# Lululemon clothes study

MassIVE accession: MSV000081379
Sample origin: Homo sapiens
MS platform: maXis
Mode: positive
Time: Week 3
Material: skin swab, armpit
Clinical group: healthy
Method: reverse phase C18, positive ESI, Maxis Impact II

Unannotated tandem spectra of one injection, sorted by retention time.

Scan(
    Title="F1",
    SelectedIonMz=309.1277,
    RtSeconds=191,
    mz_values=[309.1302, 307.1526, 292.1298, 291.1303, 285.1275, 254.0890, 251.1075, 211.1300, 211.0792, 198.1046, 183.0932, 176.0748, 173.0988, 139.0491, 128.0668, 121.0647, 113.0598, 98.0608],
    intensity_values=[100, 49, 11, 19, 11, 16, 25, 20, 10, 12, 14, 9, 10, 10, 11, 11, 29, 11]
)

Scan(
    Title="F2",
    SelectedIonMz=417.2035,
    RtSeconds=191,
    mz_values=[417.2077, 415.1095, 379.2612, 328.2814, 324.1773, 304.1013, 304.0684, 303.0986, 296.1714, 239.1695, 232.1899, 221.1541, 211.1097, 205.0884, 201.0934, 200.0717, 189.0271, 183.0851],
    intensity_values=[36, 19, 18, 25, 20, 20, 20, 100, 19, 17, 19, 17, 19, 33, 17, 20, 27, 20]
)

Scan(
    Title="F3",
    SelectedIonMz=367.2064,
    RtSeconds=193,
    mz_values=[367.2082, 365.1898, 351.2083, 349.2647, 333.2043, 333.1804, 294.2391, 294.0307, 289.1881, 265.1434, 251.1209, 249.1554, 235.0946, 181.0864, 170.0551, 158.0984, 123.0407, 99.0456],
    intensity_values=[100, 30, 14, 21, 18, 14, 11, 12, 12, 12, 11, 13, 11, 13, 14, 16, 13, 11]
)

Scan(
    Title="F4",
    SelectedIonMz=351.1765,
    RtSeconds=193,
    mz_values=[351.1778, 349.1814, 349.1664, 333.1836, 333.1618, 326.0994, 279.0976, 275.1756, 263.1335, 260.1121, 235.1313, 198.0771, 193.0560, 177.0835, 161.1326, 107.0907, 107.0516, 101.0575],
    intensity_values=[100, 29, 39, 19, 20, 18, 18, 19, 19, 23, 20, 18, 18, 22, 18, 18, 20, 20]
)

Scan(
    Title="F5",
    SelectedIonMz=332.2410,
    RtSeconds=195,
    mz_values=[332.2430, 317.1734, 312.1910, 255.1598, 181.0890, 181.0596, 153.1275, 149.0786, 149.0597, 145.9801, 145.0872, 139.1101, 135.1160, 114.0803, 113.0581, 109.1032, 95.1020, 85.0285],
    intensity_values=[100, 4, 4, 5, 6, 5, 9, 4, 7, 4, 7, 4, 7, 4, 4, 5, 4, 8]
)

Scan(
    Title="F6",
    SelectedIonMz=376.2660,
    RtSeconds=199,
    mz_values=[376.2666, 374.2527, 361.2110, 360.1793, 337.1265, 257.0691, 200.1699, 199.1684, 183.0637, 181.1566, 171.1367, 153.1267, 145.0503, 137.1304, 135.1160, 95.0843, 93.0678, 85.0286],
    intensity_values=[39, 100, 8, 6, 6, 6, 8, 21, 9, 9, 9, 6, 7, 8, 18, 7, 10, 12]
)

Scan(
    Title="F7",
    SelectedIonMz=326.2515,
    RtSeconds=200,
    mz_values=[310.2186, 309.2256, 309.1803, 307.1952, 291.1961, 273.1845, 251.2088, 240.1286, 229.1174, 227.1628, 211.0868, 209.1873, 194.1557, 175.1315, 145.1030, 124.9342, 117.0919, 111.0797],
    intensity_values=[32, 100, 26, 35, 26, 23, 19, 19, 19, 27, 20, 19, 20, 37, 21, 21, 90, 20]
)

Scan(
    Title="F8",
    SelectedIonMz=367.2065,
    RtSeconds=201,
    mz_values=[367.2092, 365.1942, 365.1559, 365.1429, 359.6689, 349.2020, 347.1763, 309.1660, 291.1544, 272.1184, 264.1358, 252.1332, 251.1264, 240.1012, 219.0843, 171.0798, 153.0930, 133.0464],
    intensity_values=[100, 22, 10, 13, 9, 10, 9, 10, 15, 10, 13, 14, 20, 13, 17, 9, 9, 9]
)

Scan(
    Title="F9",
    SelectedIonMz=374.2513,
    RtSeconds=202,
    mz_values=[374.2531, 315.1745, 298.1837, 297.1701, 235.0911, 195.1373, 177.0487, 172.1360, 171.1390, 153.1241, 151.0765, 145.0473, 135.1143, 127.1123, 99.0822, 97.1048, 97.0636, 95.0882],
    intensity_values=[100, 5, 4, 8, 4, 4, 3, 3, 17, 6, 3, 5, 4, 3, 4, 4, 3, 4]
)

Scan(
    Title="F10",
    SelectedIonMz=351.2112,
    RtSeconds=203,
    mz_values=[351.2133, 349.1748, 341.1902, 334.2062, 333.2272, 297.0532, 289.1266, 273.1504, 235.0911, 207.1357, 202.0993, 193.1026, 184.0702, 167.0256, 165.1000, 144.0494, 109.0157, 85.0287],
    intensity_values=[100, 6, 5, 6, 6, 5, 5, 7, 7, 6, 5, 5, 6, 6, 6, 7, 5, 6]
)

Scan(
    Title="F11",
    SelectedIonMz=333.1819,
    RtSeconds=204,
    mz_values=[331.2163, 315.2365, 290.1437, 287.1256, 285.1378, 274.2541, 214.1890, 213.1838, 213.1533, 198.0935, 195.1742, 186.0586, 178.0889, 170.0625, 162.0200, 149.0595, 99.0796, 98.0668],
    intensity_values=[34, 23, 25, 33, 29, 27, 36, 100, 27, 27, 51, 24, 26, 27, 60, 36, 47, 35]
)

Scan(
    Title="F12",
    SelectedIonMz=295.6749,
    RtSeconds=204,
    mz_values=[261.1596, 255.1528, 211.1371, 207.1535, 192.1186, 185.1118, 180.0567, 179.0453, 164.0704, 162.0867, 162.0214, 156.1086, 149.1301, 144.0085, 135.1655, 116.0148, 99.0793, 97.1126],
    intensity_values=[28, 45, 29, 73, 32, 27, 34, 41, 27, 34, 100, 28, 31, 34, 32, 46, 58, 27]
)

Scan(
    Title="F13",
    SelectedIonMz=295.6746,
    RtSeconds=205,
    mz_values=[295.6779, 279.1380, 257.7726, 255.1624, 255.1416, 211.0756, 207.1572, 179.0492, 162.0199, 149.1346, 144.1023, 144.0128, 143.0856, 116.0156, 107.0854, 101.1035, 99.0807, 85.0298],
    intensity_values=[58, 39, 31, 26, 25, 51, 45, 52, 100, 29, 42, 62, 40, 58, 34, 25, 60, 75]
)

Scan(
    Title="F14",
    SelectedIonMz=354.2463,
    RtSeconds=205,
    mz_values=[354.2441, 352.2166, 347.1946, 338.2288, 276.1576, 249.1460, 233.0927, 211.1305, 191.0743, 178.1186, 173.1163, 170.1200, 147.0969, 135.0778, 133.0854, 129.0909, 103.0768, 87.0447],
    intensity_values=[100, 43, 23, 24, 24, 23, 21, 27, 20, 33, 34, 20, 35, 20, 27, 24, 39, 35]
)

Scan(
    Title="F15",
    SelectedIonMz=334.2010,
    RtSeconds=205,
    mz_values=[324.1101, 288.1966, 286.0942, 251.1240, 246.1375, 227.1235, 213.1850, 201.1665, 196.1256, 188.1156, 167.0688, 155.1078, 153.0867, 149.0591, 137.0523, 127.1208, 122.0256, 95.0845],
    intensity_values=[68, 51, 62, 100, 62, 51, 78, 48, 49, 49, 73, 48, 52, 73, 57, 49, 78, 54]
)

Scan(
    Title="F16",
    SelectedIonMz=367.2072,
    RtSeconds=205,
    mz_values=[367.2091, 365.1927, 311.1279, 309.1604, 277.0949, 265.1383, 257.0410, 251.1254, 222.1259, 184.0744, 183.1012, 175.1094, 174.0438, 162.0110, 151.0743, 117.0754, 115.0736, 97.0069],
    intensity_values=[100, 57, 17, 19, 20, 18, 18, 60, 17, 16, 17, 16, 16, 17, 16, 20, 18, 16]
)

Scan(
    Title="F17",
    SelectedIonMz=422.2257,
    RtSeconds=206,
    mz_values=[312.1369, 288.1865, 274.1590, 270.0952, 241.1058, 240.1421, 239.1375, 233.1140, 192.0776, 181.1292, 181.0848, 177.1233, 172.0737, 171.0765, 141.0987, 128.1067, 120.0826, 83.0572],
    intensity_values=[20, 24, 23, 21, 18, 23, 100, 18, 21, 18, 19, 20, 21, 32, 27, 65, 21, 19]
)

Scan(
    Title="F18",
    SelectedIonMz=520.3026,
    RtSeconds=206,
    mz_values=[520.3040, 508.0036, 328.2462, 307.1483, 289.1497, 285.1989, 283.1879, 247.1383, 239.1178, 222.0826, 199.1662, 189.0947, 183.9840, 182.1631, 181.1549, 162.0239, 135.1148, 85.0288],
    intensity_values=[100, 10, 11, 13, 11, 10, 35, 11, 12, 15, 18, 10, 11, 18, 18, 12, 16, 11]
)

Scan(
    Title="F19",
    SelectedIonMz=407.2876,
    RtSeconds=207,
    mz_values=[407.2905, 405.1916, 390.9667, 390.2111, 389.2832, 355.2260, 355.1885, 321.2144, 309.1794, 279.2015, 270.0396, 235.0976, 233.1991, 214.0749, 173.0809, 159.0763, 113.0573, 86.0603],
    intensity_values=[100, 70, 28, 28, 41, 27, 27, 37, 36, 51, 26, 30, 25, 26, 46, 25, 35, 26]
)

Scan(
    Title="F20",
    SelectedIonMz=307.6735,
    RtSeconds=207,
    mz_values=[306.1480, 299.6714, 299.1683, 261.1504, 254.1381, 245.2042, 240.1907, 227.1415, 225.1470, 219.0157, 208.0859, 190.0873, 162.0185, 156.0754, 113.0639, 99.0872, 91.0522, 79.0539],
    intensity_values=[100, 90, 90, 77, 82, 80, 95, 85, 82, 77, 85, 87, 100, 90, 77, 85, 82, 90]
)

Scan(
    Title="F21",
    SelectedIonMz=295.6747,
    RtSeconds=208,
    mz_values=[277.2639, 277.1201, 255.1554, 211.0726, 180.0907, 179.0500, 176.9986, 171.1344, 162.1154, 162.0237, 146.0788, 144.1022, 135.1032, 116.0161, 107.0865, 101.0994, 95.1097, 89.0641],
    intensity_values=[22, 22, 51, 31, 24, 46, 22, 22, 33, 100, 25, 21, 22, 33, 21, 22, 22, 23]
)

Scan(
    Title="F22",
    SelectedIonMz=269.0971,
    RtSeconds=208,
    mz_values=[269.0987, 257.1047, 251.1846, 250.1528, 250.1181, 235.1372, 223.1463, 216.1457, 213.1463, 213.0417, 183.1212, 136.1189, 129.0656, 123.1180, 120.0133, 97.0637, 91.0560, 86.0695],
    intensity_values=[100, 7, 7, 12, 7, 5, 6, 9, 7, 6, 6, 7, 6, 5, 6, 6, 6, 6]
)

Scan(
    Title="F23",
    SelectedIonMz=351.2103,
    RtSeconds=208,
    mz_values=[349.2050, 343.7040, 340.1431, 337.1783, 307.1431, 293.1870, 287.1460, 236.1277, 232.1692, 217.1364, 211.1296, 197.0385, 195.1005, 193.1231, 155.1028, 153.1265, 147.1131, 104.1111],
    intensity_values=[93, 67, 65, 72, 61, 83, 74, 72, 61, 65, 100, 61, 59, 76, 65, 78, 65, 61]
)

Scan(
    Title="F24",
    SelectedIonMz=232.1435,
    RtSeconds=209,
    mz_values=[224.1351, 223.0869, 221.0955, 217.1095, 216.1370, 215.0703, 209.1414, 202.0735, 199.1015, 197.1309, 171.1001, 162.1107, 105.0023, 98.1025, 97.1020, 87.9923, 86.9906, 85.0272],
    intensity_values=[35, 26, 29, 25, 25, 25, 43, 29, 27, 26, 45, 27, 100, 24, 24, 27, 72, 38]
)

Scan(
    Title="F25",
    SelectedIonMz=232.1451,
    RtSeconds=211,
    mz_values=[217.1362, 217.1106, 216.1323, 215.1294, 213.1345, 201.0505, 197.1502, 197.1199, 173.0864, 169.0850, 162.1087, 161.1021, 151.0770, 151.0485, 106.0032, 105.0029, 97.0637, 85.0287],
    intensity_values=[34, 68, 33, 67, 28, 41, 29, 100, 34, 30, 30, 28, 83, 31, 26, 30, 34, 33]
)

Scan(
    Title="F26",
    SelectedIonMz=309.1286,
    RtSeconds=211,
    mz_values=[309.1310, 307.1875, 293.2091, 271.1531, 220.1678, 215.1512, 200.1189, 179.0452, 176.1173, 171.1244, 165.0924, 162.0224, 153.0928, 125.0968, 121.0890, 97.0676, 96.0910, 93.0698],
    intensity_values=[100, 23, 16, 16, 17, 16, 21, 20, 20, 16, 16, 22, 17, 17, 15, 20, 17, 27]
)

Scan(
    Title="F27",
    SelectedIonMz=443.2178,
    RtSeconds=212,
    mz_values=[443.2208, 441.2466, 425.2104, 331.1165, 330.1176, 329.1164, 322.1516, 286.0779, 259.1138, 227.0873, 215.0490, 189.0326, 188.0417, 183.0441, 182.0666, 149.0956, 130.0513, 109.0678],
    intensity_values=[100, 9, 11, 17, 26, 97, 6, 7, 6, 10, 6, 21, 8, 7, 6, 6, 7, 6]
)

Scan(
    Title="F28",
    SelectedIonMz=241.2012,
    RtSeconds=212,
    mz_values=[241.2032, 233.1685, 225.1199, 223.1357, 222.1240, 216.0958, 203.0292, 185.1120, 173.0100, 161.0718, 140.1408, 140.1162, 138.0308, 137.1315, 131.0531, 123.1156, 99.0455, 85.0545],
    intensity_values=[100, 13, 16, 17, 16, 16, 17, 14, 14, 17, 15, 18, 14, 17, 15, 41, 16, 13]
)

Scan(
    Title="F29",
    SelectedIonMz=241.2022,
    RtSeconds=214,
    mz_values=[241.1987, 229.0936, 226.1761, 211.1045, 207.1427, 207.0730, 203.1031, 200.1646, 173.0625, 169.0981, 167.0688, 133.1061, 123.1170, 123.0995, 109.0990, 99.0456, 81.0674, 81.0351],
    intensity_values=[100, 22, 15, 20, 30, 24, 15, 20, 20, 14, 14, 17, 46, 18, 19, 24, 17, 24]
)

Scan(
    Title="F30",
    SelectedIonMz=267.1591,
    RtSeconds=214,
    mz_values=[267.1555, 258.1276, 253.1446, 233.2234, 215.1456, 169.1240, 168.1026, 163.0265, 162.0209, 145.0624, 139.1163, 130.0429, 123.0782, 121.1034, 116.0144, 109.0637, 94.0253, 85.0306],
    intensity_values=[100, 19, 19, 16, 22, 34, 19, 17, 17, 20, 17, 19, 16, 22, 18, 16, 21, 19]
)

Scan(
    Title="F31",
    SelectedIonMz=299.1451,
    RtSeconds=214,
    mz_values=[299.1468, 283.1443, 281.1688, 245.0732, 236.1063, 213.1261, 199.1464, 198.1444, 193.1611, 162.0211, 149.0573, 147.0721, 127.0714, 100.9454, 99.0468, 95.0903, 85.0290, 83.0880],
    intensity_values=[100, 17, 16, 14, 16, 16, 16, 19, 20, 17, 19, 14, 14, 14, 21, 20, 14, 18]
)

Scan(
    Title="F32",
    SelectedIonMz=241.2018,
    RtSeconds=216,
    mz_values=[241.2043, 223.0928, 203.1276, 184.1323, 183.1045, 177.0543, 167.1048, 165.1206, 139.1092, 135.0917, 124.1183, 124.1033, 123.1171, 114.0590, 95.0902, 84.0803, 81.0680, 77.0378],
    intensity_values=[100, 7, 9, 7, 9, 7, 7, 8, 8, 8, 11, 6, 49, 8, 7, 9, 7, 8]
)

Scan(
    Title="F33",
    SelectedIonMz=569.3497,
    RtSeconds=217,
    mz_values=[567.3184, 468.1941, 361.1509, 356.6801, 327.1107, 286.1800, 285.1795, 240.1669, 211.0755, 184.0719, 167.0636, 165.0107, 147.0759, 130.0491, 127.0759, 125.0012, 111.1177, 101.0675],
    intensity_values=[25, 8, 8, 8, 7, 16, 100, 8, 9, 11, 9, 7, 9, 8, 7, 7, 7, 14]
)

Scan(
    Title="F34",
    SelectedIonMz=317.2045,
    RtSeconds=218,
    mz_values=[317.2029, 299.1956, 299.1565, 282.1723, 250.7798, 223.1312, 170.1237, 158.1007, 153.1253, 150.0640, 149.0615, 147.0755, 130.0667, 130.0485, 129.0662, 123.0869, 121.1087, 84.0491],
    intensity_values=[94, 100, 29, 45, 29, 26, 36, 29, 40, 27, 24, 76, 43, 73, 43, 25, 25, 28]
)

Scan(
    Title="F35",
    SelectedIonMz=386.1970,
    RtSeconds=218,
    mz_values=[386.1996, 384.2422, 384.1876, 367.2526, 275.1653, 274.1065, 273.0959, 272.0934, 249.1871, 231.0628, 209.1326, 208.0695, 187.0969, 185.0442, 183.0496, 132.0104, 123.0427, 107.0844],
    intensity_values=[74, 8, 9, 8, 8, 29, 16, 100, 10, 8, 9, 8, 7, 7, 8, 28, 7, 7]
)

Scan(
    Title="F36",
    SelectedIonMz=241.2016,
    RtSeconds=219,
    mz_values=[241.2015, 223.1743, 223.1250, 222.1417, 217.0365, 203.1297, 200.0831, 181.1290, 177.0833, 140.1449, 139.1091, 132.1084, 123.1170, 123.0825, 108.0965, 95.0766, 84.0783, 80.9830],
    intensity_values=[100, 15, 14, 14, 13, 15, 21, 18, 12, 19, 33, 22, 80, 18, 17, 16, 13, 16]
)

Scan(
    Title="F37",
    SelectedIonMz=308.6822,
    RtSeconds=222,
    mz_values=[308.6838, 307.1610, 300.1776, 290.2036, 286.1979, 275.2016, 220.1667, 179.1450, 179.0492, 169.0558, 164.0142, 163.1533, 162.0216, 144.0126, 139.1489, 121.0988, 116.0146, 85.0261],
    intensity_values=[26, 47, 24, 15, 15, 14, 28, 22, 100, 18, 18, 16, 72, 30, 14, 16, 24, 15]
)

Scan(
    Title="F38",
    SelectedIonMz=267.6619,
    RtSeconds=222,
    mz_values=[260.1403, 259.1541, 258.1711, 239.0895, 220.0935, 218.1467, 216.1473, 177.1679, 171.1224, 171.0638, 163.9912, 162.0213, 144.0103, 127.1116, 116.0149, 85.0280, 83.0878, 76.0396],
    intensity_values=[7, 11, 8, 7, 7, 7, 20, 11, 13, 10, 7, 100, 11, 7, 17, 12, 8, 46]
)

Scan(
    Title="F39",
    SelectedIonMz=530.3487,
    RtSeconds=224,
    mz_values=[530.3515, 513.3283, 511.2161, 429.2724, 357.2131, 328.1873, 323.2004, 297.2001, 247.1687, 223.1247, 167.0630, 147.1001, 144.0085, 133.0935, 118.0921, 103.0752, 94.0249, 89.0600],
    intensity_values=[100, 9, 11, 9, 9, 9, 10, 14, 11, 9, 9, 14, 9, 13, 9, 9, 9, 10]
)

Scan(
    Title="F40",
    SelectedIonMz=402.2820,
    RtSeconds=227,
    mz_values=[402.2832, 400.2689, 383.1572, 349.2035, 307.1832, 286.1043, 267.1479, 214.0778, 195.1785, 183.1119, 156.0965, 149.0932, 147.0939, 137.1292, 135.1171, 107.0876, 85.0674, 85.0283],
    intensity_values=[100, 13, 6, 6, 5, 5, 5, 5, 5, 5, 4, 5, 4, 4, 8, 7, 5, 9]
)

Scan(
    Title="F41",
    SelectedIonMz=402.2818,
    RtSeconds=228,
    mz_values=[402.2853, 400.2681, 384.1529, 366.1981, 357.6812, 325.1982, 321.2231, 204.1204, 197.1588, 163.1448, 145.0478, 144.1003, 133.0831, 125.0613, 121.1110, 121.0891, 99.0806, 85.0284],
    intensity_values=[100, 19, 4, 5, 5, 8, 5, 6, 4, 8, 5, 6, 5, 5, 5, 4, 7, 6]
)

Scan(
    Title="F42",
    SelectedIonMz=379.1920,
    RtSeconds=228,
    mz_values=[379.1967, 372.7015, 343.1653, 281.2253, 276.9921, 267.1185, 193.1223, 176.1228, 175.1474, 175.1089, 171.1154, 165.1310, 157.1040, 156.0666, 133.1005, 127.0737, 121.1000, 107.0866],
    intensity_values=[98, 18, 21, 100, 20, 24, 20, 20, 35, 18, 20, 20, 19, 17, 48, 18, 21, 18]
)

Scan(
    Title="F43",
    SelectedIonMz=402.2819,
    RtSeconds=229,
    mz_values=[402.2837, 400.2662, 385.2262, 289.1402, 263.0685, 227.1442, 225.0481, 213.1113, 183.1043, 167.0686, 157.0907, 157.0582, 132.1107, 123.1179, 95.0844, 85.0279, 83.0516, 81.0691],
    intensity_values=[100, 45, 9, 13, 8, 9, 8, 14, 12, 8, 8, 9, 10, 13, 14, 14, 8, 8]
)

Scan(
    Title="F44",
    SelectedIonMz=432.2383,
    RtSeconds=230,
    mz_values=[432.2405, 395.2026, 322.7020, 311.2198, 294.2133, 277.2171, 275.1996, 256.1154, 254.1994, 234.1912, 197.0942, 183.0988, 179.1066, 155.0580, 145.1030, 107.0843, 107.0534, 93.0698],
    intensity_values=[100, 13, 16, 32, 23, 17, 22, 13, 18, 22, 13, 19, 14, 13, 17, 13, 18, 22]
)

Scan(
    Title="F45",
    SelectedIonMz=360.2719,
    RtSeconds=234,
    mz_values=[360.2746, 358.2585, 358.1952, 349.6893, 269.1736, 258.1120, 185.0750, 184.0721, 179.1389, 164.0173, 163.0242, 162.0242, 144.0211, 123.1159, 108.0926, 104.1079, 95.0879, 94.0319],
    intensity_values=[20, 100, 11, 8, 8, 12, 26, 38, 16, 14, 10, 10, 10, 8, 8, 28, 13, 15]
)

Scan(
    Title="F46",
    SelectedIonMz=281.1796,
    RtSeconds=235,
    mz_values=[265.1402, 228.1271, 221.1739, 206.1542, 199.1689, 193.1334, 167.1100, 167.0740, 166.0998, 141.0893, 135.0871, 122.0245, 121.0979, 114.0633, 105.0031, 99.0805, 95.0884, 84.0438],
    intensity_values=[54, 46, 54, 38, 49, 49, 38, 45, 42, 49, 42, 55, 43, 49, 43, 100, 52, 46]
)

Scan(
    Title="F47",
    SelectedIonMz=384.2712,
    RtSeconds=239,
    mz_values=[384.2750, 382.2549, 240.0792, 227.1304, 209.1152, 189.1601, 188.1508, 186.1212, 184.0740, 152.0817, 151.0732, 135.0799, 127.0757, 125.0834, 100.0468, 99.0444, 92.0524, 85.0305],
    intensity_values=[100, 26, 11, 12, 10, 9, 10, 9, 21, 9, 12, 14, 15, 9, 9, 10, 10, 11]
)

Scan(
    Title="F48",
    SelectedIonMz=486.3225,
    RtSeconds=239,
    mz_values=[486.3247, 471.1930, 465.2635, 444.1341, 443.1311, 425.1262, 407.2171, 407.1287, 385.2734, 311.1871, 301.1552, 197.1250, 178.0651, 159.1013, 147.1137, 104.1089, 103.0747, 89.0621],
    intensity_values=[100, 18, 21, 18, 55, 21, 24, 20, 18, 19, 19, 19, 20, 27, 19, 20, 45, 20]
)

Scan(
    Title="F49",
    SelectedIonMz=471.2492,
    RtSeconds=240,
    mz_values=[471.2513, 454.2446, 359.1486, 358.1467, 357.1456, 357.1010, 275.1989, 261.0994, 257.1844, 254.1209, 236.1091, 189.0331, 179.0476, 177.1129, 176.1147, 167.1150, 105.0685, 97.0656],
    intensity_values=[100, 5, 7, 12, 79, 7, 18, 5, 6, 12, 7, 11, 5, 5, 5, 5, 5, 9]
)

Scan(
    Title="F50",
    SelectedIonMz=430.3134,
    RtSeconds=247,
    mz_values=[430.3151, 428.3003, 428.2328, 420.2234, 413.2162, 255.2054, 249.1864, 227.1199, 193.1192, 191.1750, 189.1676, 189.1053, 179.0390, 151.1132, 145.0478, 139.0785, 125.0946, 123.1156],
    intensity_values=[100, 50, 6, 5, 15, 6, 7, 7, 5, 7, 7, 8, 7, 6, 10, 5, 5, 7]
)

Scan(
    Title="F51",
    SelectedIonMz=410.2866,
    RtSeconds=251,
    mz_values=[410.2876, 371.1914, 312.1046, 274.2376, 265.1234, 255.2114, 215.1821, 213.1605, 189.1600, 179.1056, 173.0963, 147.1145, 123.1178, 121.1012, 119.0843, 101.0613, 97.0636, 85.0294],
    intensity_values=[100, 7, 5, 5, 4, 13, 7, 7, 5, 6, 4, 6, 7, 4, 4, 4, 4, 7]
)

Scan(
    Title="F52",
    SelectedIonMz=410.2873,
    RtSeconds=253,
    mz_values=[410.2892, 390.1990, 353.1796, 332.2269, 273.2273, 259.1042, 255.2120, 199.1463, 166.0919, 143.1118, 135.1160, 133.1015, 125.0581, 121.0978, 111.0819, 107.0856, 99.0455, 85.0302],
    intensity_values=[100, 12, 23, 11, 32, 11, 21, 16, 12, 11, 12, 11, 12, 14, 13, 14, 14, 11]
)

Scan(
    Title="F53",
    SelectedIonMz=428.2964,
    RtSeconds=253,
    mz_values=[428.2999, 426.2780, 426.2477, 413.2071, 412.2861, 409.2564, 393.2606, 269.1369, 255.2113, 247.1851, 227.1623, 225.1797, 191.1804, 181.1183, 177.0516, 163.1485, 153.0806, 123.1179],
    intensity_values=[100, 17, 16, 16, 18, 21, 18, 16, 16, 19, 17, 30, 16, 22, 17, 20, 19, 16]
)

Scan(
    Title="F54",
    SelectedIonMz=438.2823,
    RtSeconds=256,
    mz_values=[438.2858, 423.3412, 267.0799, 260.1605, 241.1642, 239.1089, 225.1156, 223.0889, 219.2106, 219.1487, 189.1168, 185.1341, 161.1354, 135.1011, 132.0881, 122.0282, 99.0437, 93.0695],
    intensity_values=[100, 22, 23, 24, 22, 28, 23, 22, 26, 24, 33, 26, 25, 24, 25, 41, 24, 24]
)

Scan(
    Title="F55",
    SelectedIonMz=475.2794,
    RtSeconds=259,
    mz_values=[475.2807, 473.2391, 457.2147, 438.2782, 425.2479, 297.2402, 297.2045, 279.1306, 221.1546, 191.1044, 183.1367, 177.0357, 173.0991, 171.1005, 143.1332, 121.0671, 107.1154, 99.0792],
    intensity_values=[100, 38, 34, 39, 39, 60, 55, 45, 37, 39, 36, 41, 38, 34, 33, 40, 36, 41]
)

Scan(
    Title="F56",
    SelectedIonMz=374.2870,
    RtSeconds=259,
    mz_values=[374.2903, 372.2751, 372.2392, 331.2439, 320.2255, 313.2142, 297.1839, 277.1762, 267.1933, 227.1654, 225.1169, 183.0828, 180.0693, 160.1190, 151.1452, 137.1299, 115.0800, 86.0288],
    intensity_values=[100, 53, 16, 15, 12, 13, 12, 13, 13, 12, 12, 17, 12, 15, 12, 12, 18, 13]
)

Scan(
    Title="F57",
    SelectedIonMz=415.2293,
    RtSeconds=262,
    mz_values=[413.3116, 412.3094, 395.2859, 381.6740, 314.2652, 297.2396, 279.2320, 227.1226, 189.0780, 167.1432, 165.1257, 151.1035, 140.1138, 122.0265, 121.1065, 111.0818, 94.0310, 85.0270],
    intensity_values=[87, 33, 24, 30, 33, 57, 100, 31, 27, 31, 23, 27, 30, 41, 42, 42, 27, 25]
)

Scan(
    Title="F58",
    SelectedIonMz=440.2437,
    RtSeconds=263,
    mz_values=[440.2404, 368.6750, 361.2071, 321.2385, 319.2342, 303.2331, 283.2053, 257.2353, 255.2067, 235.1369, 185.1309, 169.1033, 159.1176, 147.1178, 146.1051, 145.0982, 111.0811, 91.0547],
    intensity_values=[100, 12, 13, 21, 17, 13, 14, 12, 13, 15, 19, 20, 19, 15, 11, 13, 13, 17]
)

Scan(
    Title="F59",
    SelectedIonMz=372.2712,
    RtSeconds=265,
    mz_values=[372.2737, 370.2562, 353.1838, 313.2000, 256.2146, 255.2108, 215.1797, 211.1390, 211.1148, 208.0713, 202.0882, 183.1747, 183.1340, 161.1367, 151.1605, 149.0942, 125.1369, 95.0864],
    intensity_values=[100, 10, 11, 12, 7, 15, 9, 7, 8, 8, 9, 11, 8, 7, 7, 7, 8, 13]
)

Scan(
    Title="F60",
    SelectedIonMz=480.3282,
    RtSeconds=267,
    mz_values=[480.3316, 477.1914, 464.2838, 440.2487, 429.3195, 382.1961, 343.1471, 316.2918, 277.1530, 250.1215, 201.0818, 197.1198, 188.1184, 143.1084, 131.0851, 117.0711, 100.0450, 95.0845],
    intensity_values=[100, 18, 22, 19, 20, 21, 19, 25, 21, 20, 21, 19, 21, 18, 21, 20, 21, 21]
)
